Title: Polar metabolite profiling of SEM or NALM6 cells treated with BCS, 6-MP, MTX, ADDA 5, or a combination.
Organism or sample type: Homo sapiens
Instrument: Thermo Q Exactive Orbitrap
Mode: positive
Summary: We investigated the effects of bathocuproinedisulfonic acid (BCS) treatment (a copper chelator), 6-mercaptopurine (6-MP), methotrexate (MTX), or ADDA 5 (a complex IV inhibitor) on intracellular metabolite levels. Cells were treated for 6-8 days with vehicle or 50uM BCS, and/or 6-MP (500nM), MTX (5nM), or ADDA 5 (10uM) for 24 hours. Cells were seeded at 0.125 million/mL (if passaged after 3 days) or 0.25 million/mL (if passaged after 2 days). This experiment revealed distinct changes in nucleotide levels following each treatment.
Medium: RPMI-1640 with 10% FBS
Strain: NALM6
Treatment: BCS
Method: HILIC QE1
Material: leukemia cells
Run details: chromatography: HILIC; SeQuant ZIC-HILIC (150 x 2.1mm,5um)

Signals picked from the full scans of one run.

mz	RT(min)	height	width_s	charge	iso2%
187.107	6.03	4.0e5	10	-	-
156.065	6.03	4.0e5	19	-	-
438.124	6.03	3.9e5	11	-	-
241.081	6.03	3.6e5	19	-	-
372.140	6.03	3.5e5	13	-	-
121.062	6.03	3.4e5	18	-	-
414.096	6.03	3.4e5	14	-	-
375.103	6.03	3.4e5	14	-	-
341.097	6.03	3.4e5	19	-	-
396.085	6.03	3.3e5	16	-	-
279.058	6.03	3.2e5	18	-	-
524.042	6.03	3.2e5	10	-	-
474.063	6.03	3.1e5	13	-	-
165.066	6.03	3.1e5	19	-	-
329.097	6.03	3.1e5	19	-	-
438.059	6.03	3.1e5	18	-	-
297.069	6.03	3.0e5	18	-	-
121.081	6.03	2.9e5	29	-	-
605.063	6.03	2.8e5	8	-	-
512.096	6.03	2.7e5	14	-	-
425.139	6.03	2.7e5	11	-	-
772.067	6.03	2.7e5	10	-	-
399.103	6.03	2.7e5	19	-	-
193.060	6.03	2.6e5	19	-	-
345.129	6.03	2.6e5	19	-	-
302.098	6.03	2.5e5	21	-	-
423.049	6.03	2.4e5	13	-	-
367.059	6.03	2.4e5	11	-	-
206.066	6.03	2.3e5	18	-	-
445.108	6.03	2.3e5	14	-	-
172.152	6.03	2.3e5	296	-	-
225.086	6.03	2.3e5	50	-	-
317.048	6.03	2.3e5	19	-	-
274.079	6.03	2.2e5	6	-	-
470.140	6.03	2.1e5	13	-	-
346.124	6.03	2.1e5	14	-	-
313.066	6.03	2.1e5	11	-	-
304.102	6.03	2.1e5	19	-	-
217.118	6.03	2.0e5	11	-	-
411.049	6.03	2.0e5	13	-	-
151.050	6.03	1.9e5	32	-	-
118.050	6.03	1.9e5	19	-	-
143.045	6.03	1.9e5	22	-	-
297.108	6.03	1.9e5	13	-	-
388.134	6.03	1.9e5	11	-	-
365.043	6.03	1.8e5	13	-	-
344.097	6.03	1.7e5	10	-	-
371.054	6.03	1.6e5	10	-	-
395.129	6.03	1.6e5	11	-	-
95.060	6.03	1.6e5	19	-	-
416.129	6.03	1.5e5	6	-	-
373.123	6.03	1.5e5	21	-	-
117.102	6.03	1.5e5	90	-	-
367.005	6.03	1.3e5	13	-	-
151.086	6.03	1.3e5	16	-	-
170.081	6.03	1.2e5	16	-	-
316.066	6.06	7.5e5	16	-	-
319.065	6.06	6.7e5	16	-	-
116.066	6.06	5.7e5	21	-	-
228.061	6.06	4.1e5	14	-	-
690.014	6.06	3.9e5	14	-	-
109.039	6.06	3.7e5	14	-	-
241.117	6.06	3.6e5	13	-	-
124.079	6.06	3.5e5	10	-	-
385.069	6.06	3.3e5	16	-	-
177.065	6.06	3.0e5	21	-	-
362.108	6.06	2.5e5	82	-	-
140.034	6.06	2.5e5	85	-	-
357.092	6.06	2.4e5	16	-	-
120.069	6.06	2.2e5	11	-	-
482.086	6.06	1.7e5	11	-	-
417.075	6.06	1.6e5	27	-	-
116.104	6.06	1.5e5	26	-	-
360.140	6.06	1.5e5	11	-	-
215.055	6.08	4.3e5	19	-	-
143.081	6.08	2.9e5	27	-	-
227.066	6.08	2.7e5	19	-	-
161.092	6.08	2.5e5	18	-	-
311.087	6.08	2.3e5	37	-	-
113.034	6.08	2.1e5	19	-	-
215.102	6.08	2.0e5	48	-	-
572.117	6.08	1.9e5	18	-	-
244.093	6.08	1.9e5	11	-	-
227.102	6.08	1.3e5	14	-	-
152.016	6.08	1.2e5	26	-	-
233.065	6.11	6.0e5	16	-	-
103.058	6.11	3.0e5	21	-	-
146.081	6.11	2.5e5	18	-	-
181.060	6.11	2.1e5	18	-	-
200.055	6.11	2.0e5	35	-	-
197.055	6.11	1.7e5	16	-	-
201.050	6.14	8.1e5	14	-	-
379.106	6.14	4.6e5	16	-	-
403.098	6.14	4.2e5	18	-	-
118.075	6.14	3.8e5	29	-	-
340.113	6.14	3.5e5	16	-	-
319.113	6.14	3.2e5	18	-	-
116.074	6.14	3.2e5	26	-	-
269.076	6.14	3.0e5	19	-	-
75.075	6.14	2.9e5	32	-	-
